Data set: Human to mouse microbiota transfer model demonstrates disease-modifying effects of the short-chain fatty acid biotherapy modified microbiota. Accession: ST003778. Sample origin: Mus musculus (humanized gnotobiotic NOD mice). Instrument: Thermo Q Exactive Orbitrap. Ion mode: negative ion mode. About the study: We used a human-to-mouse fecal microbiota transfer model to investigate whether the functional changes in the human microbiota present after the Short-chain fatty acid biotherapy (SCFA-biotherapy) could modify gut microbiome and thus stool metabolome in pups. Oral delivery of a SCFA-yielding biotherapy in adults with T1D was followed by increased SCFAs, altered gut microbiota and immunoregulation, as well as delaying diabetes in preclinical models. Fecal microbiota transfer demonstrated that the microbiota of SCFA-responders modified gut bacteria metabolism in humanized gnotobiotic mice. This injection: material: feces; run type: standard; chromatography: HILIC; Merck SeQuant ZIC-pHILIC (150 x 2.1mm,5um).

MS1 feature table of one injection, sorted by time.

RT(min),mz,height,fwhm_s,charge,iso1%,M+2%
15.61,300.8953,3.1e4,19,-,-,-
15.63,308.0606,5.5e4,73,-,-,-
15.69,147.0298,8.5e4,56,-,-,-
15.69,684.7407,3.2e4,65,-,-,-
15.69,461.8205,3.0e4,12,-,-,-
15.71,640.7770,3.0e4,8,-,-,-
15.74,547.7819,3.1e4,36,-,-,-
15.74,468.8265,3.0e4,12,-,-,-
15.81,288.0745,5.1e4,59,-,-,-
15.81,452.9164,5.0e4,15,-,-,-
15.81,505.8985,4.1e4,12,-,-,-
15.81,441.9217,3.8e4,14,-,-,-
15.81,502.8898,3.5e4,12,-,-,-
15.81,100.9786,3.4e4,36,-,-,-
15.81,247.9177,3.2e4,6,-,-,-
15.82,305.0514,1.2e5,12,-,-,-
15.82,424.9333,9.2e4,13,-,-,-
15.82,391.9480,8.4e4,14,-,-,-
15.82,517.8015,4.5e4,40,-,-,-
15.82,485.9025,4.2e4,11,-,-,-
15.82,538.8849,3.7e4,10,-,-,-
15.82,341.9735,3.6e4,11,-,-,-
15.84,432.9202,7.4e4,10,-,-,-
15.84,338.9657,7.0e4,11,-,-,-
15.84,166.0146,6.6e4,15,-,-,-
15.84,495.0077,6.6e4,10,-,-,-
15.84,449.0001,6.6e4,12,-,-,-
15.84,203.0559,6.3e4,14,-,-,-
15.84,152.5418,6.2e4,12,-,-,-
15.84,394.9555,5.6e4,10,-,-,-
15.84,368.9427,5.1e4,9,-,-,-
15.84,246.9300,4.9e4,53,-,-,-
15.84,383.0272,4.9e4,11,-,-,-
15.84,497.9108,4.0e4,11,-,-,-
15.84,532.2579,3.6e4,27,-,-,-
15.84,660.9303,3.4e4,10,-,-,-
15.84,386.8392,3.1e4,15,-,-,-
15.84,449.9099,3.1e4,7,-,-,-
15.85,371.9509,8.4e4,10,-,-,-
15.85,560.9796,8.2e4,10,-,-,-
15.85,488.9917,6.4e4,14,-,-,-
15.85,421.9246,4.8e4,12,-,-,-
15.85,388.9391,4.7e4,14,-,-,-
15.85,535.8756,4.3e4,11,-,-,-
15.85,427.9413,4.3e4,13,-,-,-
15.85,402.9426,4.2e4,10,-,-,-
15.85,594.9555,4.1e4,10,-,-,-
15.85,555.8722,3.1e4,10,-,-,-
15.87,713.4738,2.0e5,16,1,47,41
15.87,389.0439,1.3e5,13,1,19,-
15.87,368.0827,6.8e4,10,-,-,-
15.87,343.0350,6.4e4,10,-,-,-
15.87,444.9297,5.7e4,13,-,-,-
15.87,365.0252,4.8e4,12,-,-,-
15.87,470.9892,4.2e4,14,-,-,-
15.87,538.9972,4.1e4,13,-,-,-
15.87,379.9380,4.0e4,13,-,-,-
15.87,482.8947,3.8e4,14,-,-,-
15.87,433.0335,3.7e4,13,-,-,-
15.87,494.9031,3.3e4,13,-,-,-
15.87,382.9464,3.3e4,12,-,-,-
15.87,396.9275,3.1e4,10,-,-,-
15.87,429.9111,3.1e4,15,-,-,-
15.89,455.0160,1.3e5,13,1,14,-
15.89,535.2896,1.0e5,20,1,40,54
15.89,516.3298,7.8e4,36,-,-,-
15.89,129.0193,7.6e4,14,-,-,-
15.89,554.9639,6.6e4,11,-,-,-
15.89,477.9160,6.0e4,10,-,-,-
15.89,399.9344,6.0e4,11,-,-,-
15.89,494.8032,5.5e4,6,-,-,-
15.89,374.9593,4.9e4,11,-,-,-
15.89,122.0247,4.0e4,31,-,-,-
15.89,530.8977,3.7e4,15,-,-,-
15.89,189.0405,3.4e4,24,-,-,-
15.90,474.9075,4.9e4,12,-,-,-
15.90,435.9279,4.1e4,15,-,-,-
15.90,305.0406,3.8e4,11,-,-,-
15.90,480.9237,3.7e4,8,-,-,-
15.92,576.9527,3.5e4,13,-,-,-
15.92,600.9722,3.2e4,11,-,-,-
15.93,527.8900,4.1e4,15,-,-,-
15.95,175.0247,4.2e4,13,-,-,-
15.96,85.0294,1.0e5,15,-,-,-
15.96,392.0426,3.7e4,105,-,-,-
15.98,313.8637,3.2e4,15,-,-,-
16.00,322.0443,7.7e4,18,-,-,-
16.00,100.9917,3.2e4,12,-,-,-
16.01,100.9786,3.3e4,23,-,-,-
16.03,370.0602,4.7e4,72,-,-,-
16.03,383.8587,3.7e4,22,-,-,-
16.03,370.8492,3.2e4,17,-,-,-
16.04,104.0352,4.9e4,30,-,-,-
16.06,156.9520,3.6e4,15,-,-,-
16.09,299.8820,1.2e5,186,-,-,-
16.09,411.8449,4.9e4,9,-,-,-
16.09,570.7844,3.3e4,7,-,-,-
16.11,329.8822,3.1e4,209,-,-,-
16.14,508.8024,6.8e4,81,-,-,-
16.16,411.8406,6.1e4,29,-,-,-
16.16,662.7529,3.5e4,25,-,-,-
16.16,514.7969,3.1e4,6,-,-,-
16.19,259.0225,1.2e5,16,-,-,-
16.19,834.6783,3.4e4,27,-,-,-
16.19,720.7272,3.1e4,5,-,-,-
16.20,300.8953,3.0e4,24,-,-,-
16.24,418.8409,3.8e4,153,-,-,-
16.24,586.7599,3.2e4,6,-,-,-
16.24,492.8294,3.1e4,12,-,-,-
16.25,161.0455,1.3e5,39,-,-,-
16.25,319.8782,5.4e4,21,-,-,-
16.27,206.9114,3.6e4,161,-,-,-
16.27,569.7717,3.5e4,26,-,-,-
16.27,143.0349,3.1e4,57,-,-,-
16.29,243.0488,4.8e4,26,-,-,-
16.29,113.0244,3.8e4,42,-,-,-
16.29,614.7662,3.8e4,43,-,-,-
16.30,341.1086,1.2e5,39,1,18,-
16.30,181.0143,6.3e4,20,-,-,-
16.30,566.7585,3.3e4,35,-,-,-
16.32,461.8154,3.6e4,7,-,-,-
16.35,556.7819,5.9e4,109,-,-,-
16.35,375.8693,4.2e4,79,-,-,-
16.35,415.8445,3.2e4,7,-,-,-
16.37,326.8511,6.8e4,127,-,-,-
16.37,179.0561,5.1e4,37,-,-,-
16.40,220.8871,5.6e4,92,-,-,-
16.40,324.8562,3.5e4,35,-,-,-
16.41,103.0036,1.7e5,21,-,-,-
16.41,441.8164,5.3e4,102,-,-,-
16.41,368.8384,3.6e4,18,-,-,-
16.45,550.7915,6.0e4,14,-,-,-
16.45,94.9920,4.0e4,14,-,-,-
16.45,100.9739,3.8e4,35,-,-,-
16.45,100.9980,3.8e4,14,-,-,-
16.45,712.7426,3.7e4,45,-,-,-
16.45,94.9700,3.6e4,32,-,-,-
16.46,426.7982,5.2e4,91,-,-,-
16.46,662.7572,3.3e4,25,-,-,-
16.48,139.9755,1.3e5,177,-,-,-
16.48,307.8689,3.1e4,11,-,-,-
16.49,278.8814,9.0e4,177,-,-,-
16.49,162.9478,3.8e4,164,-,-,-
16.49,734.7277,3.2e4,46,-,-,-
16.53,200.9419,1.1e5,185,-,-,-
16.53,528.8005,7.3e4,131,-,-,-
16.53,533.7779,3.4e4,34,-,-,-
16.53,156.9519,3.3e4,15,-,-,-
16.53,461.8150,3.1e4,8,-,-,-
16.54,357.8427,5.2e4,115,-,-,-
16.56,344.8532,2.1e5,194,-,-,-
16.56,450.8145,1.4e5,195,-,-,-
16.56,728.7161,3.9e4,17,-,-,-
16.56,589.7695,3.5e4,40,-,-,-
16.56,474.8024,3.5e4,36,-,-,-
16.57,100.9781,3.4e4,26,-,-,-
16.57,584.7947,3.3e4,87,-,-,-
16.57,513.7806,3.2e4,42,-,-,-
16.59,433.8298,6.2e4,68,-,-,-
16.59,444.8272,4.6e4,147,-,-,-
16.59,532.7632,4.2e4,104,-,-,-
16.59,597.7552,3.2e4,37,-,-,-
16.61,377.8402,6.2e4,117,-,-,-
16.62,653.7460,3.1e4,30,-,-,-
16.62,156.9525,3.0e4,16,-,-,-
16.64,840.6916,4.1e4,16,-,-,-
16.64,406.8434,3.8e4,10,-,-,-
16.64,564.7910,3.7e4,76,-,-,-
16.65,622.7530,1.1e5,198,-,-,-
16.65,581.7827,3.8e4,77,-,-,-
16.65,678.7325,3.7e4,30,-,-,-
16.65,706.7285,3.6e4,94,-,-,-
16.67,422.8349,1.0e5,143,-,-,-
16.69,133.0142,2.1e5,19,-,-,-
16.69,138.9415,1.2e5,206,-,-,-
16.69,402.8378,1.2e5,151,-,-,-
16.69,455.8202,1.0e5,116,-,-,-
16.69,413.8334,7.8e4,113,-,-,-
16.70,380.8475,6.0e4,121,-,-,-
16.70,578.7718,5.5e4,49,-,-,-
16.70,404.8079,3.4e4,36,-,-,-
16.72,263.8879,4.9e4,77,-,-,-
16.72,569.7709,3.7e4,32,-,-,-
16.72,519.7956,3.1e4,64,-,-,-
16.74,115.0038,5.2e4,21,-,-,-
16.74,188.9657,4.4e4,65,-,-,-
16.74,156.9519,3.6e4,17,-,-,-
16.75,182.9313,1.1e5,215,-,-,-
16.78,296.8728,1.2e5,114,-,-,-
16.78,118.9576,5.1e4,155,-,-,-
16.78,572.7582,3.5e4,32,-,-,-
16.78,415.8445,3.3e4,19,-,-,-
16.80,369.8525,1.3e5,147,-,-,-
16.80,363.8602,4.2e4,86,-,-,-
16.80,684.7391,3.6e4,29,-,-,-
16.83,360.8513,6.9e4,94,-,-,-
16.83,538.7805,3.8e4,79,-,-,-
16.83,431.8194,3.1e4,13,-,-,-
16.86,516.7891,1.5e5,201,-,-,-
16.86,427.8147,3.5e4,54,-,-,-
16.90,172.9170,1.2e5,168,-,-,-
16.90,536.7863,5.3e4,25,-,-,-
16.90,634.7640,4.1e4,55,-,-,-
16.90,672.7216,3.8e4,55,-,-,-
16.90,594.7462,3.2e4,18,-,-,-
16.91,179.0560,6.9e4,17,-,-,-
16.93,547.7817,4.5e4,37,-,-,-
16.93,438.8087,3.6e4,44,-,-,-
16.95,368.8704,1.0e5,277,-,-,-
16.95,452.8110,9.0e4,155,-,-,-
16.95,432.8141,7.2e4,123,-,-,-
16.95,558.7752,6.9e4,101,-,-,-
16.95,322.8704,5.2e4,41,-,-,-
16.95,450.8416,4.8e4,34,-,-,-
16.95,603.7716,4.1e4,38,-,-,-
16.95,940.6424,3.1e4,32,-,-,-
16.96,405.8464,1.3e5,246,-,-,-
16.96,642.7522,4.3e4,50,-,-,-
16.96,614.7645,3.6e4,13,-,-,-
16.96,514.7961,3.4e4,13,-,-,-
16.98,304.8595,7.7e4,132,-,-,-
16.98,419.8266,7.0e4,122,-,-,-
16.98,444.7993,5.1e4,91,-,-,-
16.98,619.7449,3.2e4,49,-,-,-
16.99,616.7367,4.5e4,50,-,-,-
16.99,178.9340,4.5e4,95,-,-,-
16.99,466.8168,4.3e4,13,-,-,-
16.99,555.7676,3.5e4,61,-,-,-
17.01,95.9855,1.0e5,184,-,-,-
17.01,173.9573,8.2e4,193,-,-,-
17.01,94.9907,3.7e4,39,-,-,-
17.01,312.8761,3.6e4,73,-,-,-
17.01,100.9965,3.6e4,40,-,-,-
17.01,684.7442,3.0e4,6,-,-,-
17.02,590.7662,3.2e4,57,-,-,-
17.04,349.8557,1.5e5,141,-,-,-
17.04,293.8654,4.2e4,125,-,-,-
17.06,510.7723,6.0e4,149,-,-,-
17.06,611.7580,3.8e4,69,-,-,-
17.06,678.7279,3.3e4,30,-,-,-
17.06,639.7425,3.1e4,28,-,-,-
17.07,494.8001,1.0e5,157,-,-,-
17.07,656.7511,5.3e4,19,-,-,-
17.07,280.9042,4.2e4,39,-,-,-
17.07,486.8142,3.7e4,93,-,-,-
17.07,94.9878,3.1e4,51,-,-,-
17.09,407.8163,3.5e4,37,-,-,-
17.11,194.9058,3.1e4,44,-,-,-
17.12,96.9773,1.4e5,451,-,-,-
17.14,505.7940,5.7e4,64,-,-,-
17.14,483.8035,4.7e4,113,-,-,-
17.14,638.7271,4.4e4,128,-,-,-
17.14,247.9123,3.1e4,21,-,-,-
17.15,366.8436,1.1e5,141,-,-,-
17.15,519.7977,3.3e4,10,-,-,-
17.17,561.7835,5.1e4,29,-,-,-
17.17,586.7592,4.5e4,18,-,-,-
17.19,555.7681,3.7e4,15,-,-,-
17.19,329.8813,3.4e4,21,-,-,-
17.20,260.8798,7.2e4,117,-,-,-
17.20,461.8180,4.1e4,34,-,-,-
17.20,449.8031,3.9e4,47,-,-,-
17.20,105.9359,3.4e4,283,-,-,-
17.22,316.8696,1.1e5,141,-,-,-
17.22,650.7355,4.9e4,11,-,-,-
17.23,464.8216,6.8e4,26,-,-,-
17.27,198.9543,5.1e4,306,-,-,-
17.27,289.3884,3.0e4,104,-,-,-
17.28,556.7813,4.7e4,23,-,-,-
17.30,154.9473,1.3e5,179,-,-,-
17.30,472.8066,8.2e4,136,-,-,-
17.31,134.9731,5.6e4,154,-,-,-
17.31,180.9582,4.7e4,268,-,-,-
17.31,531.8091,4.0e4,37,-,-,-
17.31,94.9694,3.3e4,16,-,-,-
17.31,672.7193,3.3e4,25,-,-,-
17.33,480.7968,4.0e4,52,-,-,-
17.33,450.8427,3.1e4,11,-,-,-
17.33,307.8696,3.0e4,42,-,-,-
17.35,525.7908,5.5e4,92,-,-,-
17.35,511.8086,3.8e4,17,-,-,-
17.36,475.8161,9.3e4,130,-,-,-
17.36,370.8469,4.2e4,107,-,-,-
17.36,656.7451,4.0e4,11,-,-,-
17.36,564.7910,3.5e4,7,-,-,-
17.39,550.7870,6.7e4,95,-,-,-
17.43,600.7642,6.0e4,95,-,-,-
17.43,700.7131,3.4e4,25,-,-,-
17.43,179.0561,3.1e4,19,-,-,-
17.43,594.7469,3.1e4,16,-,-,-
17.43,572.7602,3.0e4,32,-,-,-
17.44,383.8570,3.7e4,10,-,-,-
17.44,160.9359,3.3e4,143,-,-,-
17.47,174.9544,7.6e4,214,-,-,-
17.47,544.7724,4.7e4,82,-,-,-
17.47,381.8679,4.1e4,63,-,-,-
17.47,443.8252,3.7e4,17,-,-,-
17.49,395.8532,4.6e4,49,-,-,-
17.49,469.8012,3.4e4,40,-,-,-
17.49,138.9704,3.3e4,133,-,-,-
17.51,450.8419,4.2e4,15,-,-,-
17.52,734.7255,3.5e4,24,-,-,-
17.54,313.8630,4.3e4,65,-,-,-
17.54,546.8237,3.3e4,39,-,-,-
17.55,463.8072,5.2e4,48,-,-,-
17.55,748.7114,3.2e4,7,-,-,-
17.57,634.7648,4.1e4,28,-,-,-
17.59,497.8070,6.8e4,73,-,-,-
17.60,399.8290,6.1e4,113,-,-,-
17.60,168.9487,3.7e4,84,-,-,-
17.62,208.9347,9.2e4,195,-,-,-
17.63,502.7853,3.9e4,12,-,-,-
17.63,491.7906,3.7e4,18,-,-,-
17.63,712.7421,3.4e4,11,-,-,-
17.63,408.8540,3.1e4,12,-,-,-
17.67,306.8972,1.5e5,287,-,-,-
17.67,256.8899,1.2e5,174,-,-,-
17.67,232.9246,6.5e4,150,-,-,-
17.67,706.7268,5.1e4,10,-,-,-
17.67,526.7869,3.2e4,61,-,-,-
17.67,386.8662,3.0e4,38,-,-,-
17.68,285.8782,9.2e4,128,-,-,-
17.68,464.8253,4.7e4,9,-,-,-
17.68,100.9786,3.0e4,9,-,-,-
17.70,579.7677,3.3e4,13,-,-,-
17.71,484.7998,3.9e4,80,-,-,-
17.71,511.8089,3.4e4,9,-,-,-
17.71,227.9160,3.3e4,50,-,-,-
17.73,358.8569,9.3e4,96,-,-,-
17.73,614.7629,3.3e4,14,-,-,-
17.75,209.0302,9.5e4,18,-,-,-
17.75,566.7591,3.2e4,16,-,-,-
17.76,478.8330,5.8e4,86,-,-,-
17.76,383.8578,3.2e4,48,-,-,-
17.78,556.7820,4.4e4,43,-,-,-
17.78,325.8767,3.8e4,85,-,-,-
17.78,571.7802,3.3e4,47,-,-,-
17.79,468.8261,5.0e4,65,-,-,-
17.79,533.7785,3.7e4,59,-,-,-
17.81,296.8847,4.5e4,11,-,-,-
17.81,289.8883,3.0e4,90,-,-,-
17.83,520.8127,4.6e4,50,-,-,-
17.83,438.8078,3.0e4,13,-,-,-
17.84,96.9847,4.1e4,291,-,-,-
17.86,411.8400,8.8e4,59,-,-,-
17.86,232.8960,6.0e4,43,-,-,-
17.87,428.8255,8.0e4,126,-,-,-
17.87,453.8321,5.9e4,50,-,-,-
17.87,408.8550,3.4e4,23,-,-,-
17.89,496.8079,3.8e4,12,-,-,-
17.89,210.9836,3.1e4,13,-,-,-
17.89,116.9506,3.0e4,190,-,-,-
17.91,308.8828,2.1e5,268,-,-,-
17.91,202.9185,1.0e5,147,-,-,-
17.91,94.9704,4.0e4,25,-,-,-
17.91,94.9922,3.6e4,23,-,-,-
17.91,469.8015,3.6e4,22,-,-,-
17.91,100.9743,3.5e4,37,-,-,-
17.91,355.8487,3.1e4,26,-,-,-
17.91,362.3668,3.0e4,8,-,-,-
17.92,235.9535,1.2e5,195,-,-,-
17.92,391.8426,9.7e4,111,-,-,-
17.92,517.8022,4.8e4,57,-,-,-
17.92,656.7479,4.6e4,54,-,-,-
17.92,170.9909,3.9e4,16,-,-,-
17.92,642.7486,3.6e4,16,-,-,-
17.92,664.7376,3.5e4,33,-,-,-
17.92,429.8267,3.2e4,51,-,-,-
17.94,597.7559,3.3e4,11,-,-,-
17.97,408.8300,3.9e4,42,-,-,-
17.99,542.8010,4.1e4,58,-,-,-
17.99,480.7955,3.9e4,9,-,-,-
17.99,567.7778,3.7e4,26,-,-,-
18.02,338.8603,1.2e5,126,-,-,-
18.02,537.2874,3.0e4,58,-,-,-
18.05,684.7400,3.1e4,17,-,-,-
18.05,469.8004,3.1e4,30,-,-,-
18.05,256.4023,3.0e4,38,-,-,-
18.07,341.8686,2.1e5,274,-,-,-
18.07,196.9356,9.8e4,220,-,-,-
18.07,443.8264,4.1e4,55,-,-,-
18.07,363.8599,3.4e4,25,-,-,-
18.07,94.9869,3.3e4,23,-,-,-
18.08,570.7837,4.2e4,81,-,-,-
18.08,450.8426,3.8e4,33,-,-,-
18.08,572.7576,3.3e4,31,-,-,-
18.08,592.7753,3.0e4,8,-,-,-
18.08,518.7965,3.0e4,12,-,-,-
18.10,100.9783,3.2e4,48,-,-,-
18.13,210.9317,4.5e4,175,-,-,-
18.13,692.7226,3.2e4,12,-,-,-
18.13,94.9867,3.1e4,6,-,-,-
18.16,305.8743,9.0e4,106,-,-,-
18.16,461.8141,4.8e4,48,-,-,-
18.18,485.8141,4.0e4,18,-,-,-
18.21,322.8630,7.7e4,131,-,-,-
18.23,461.8148,4.5e4,13,-,-,-
18.23,650.7360,3.9e4,39,-,-,-
18.24,480.7938,4.2e4,19,-,-,-
18.24,435.8421,3.5e4,44,-,-,-
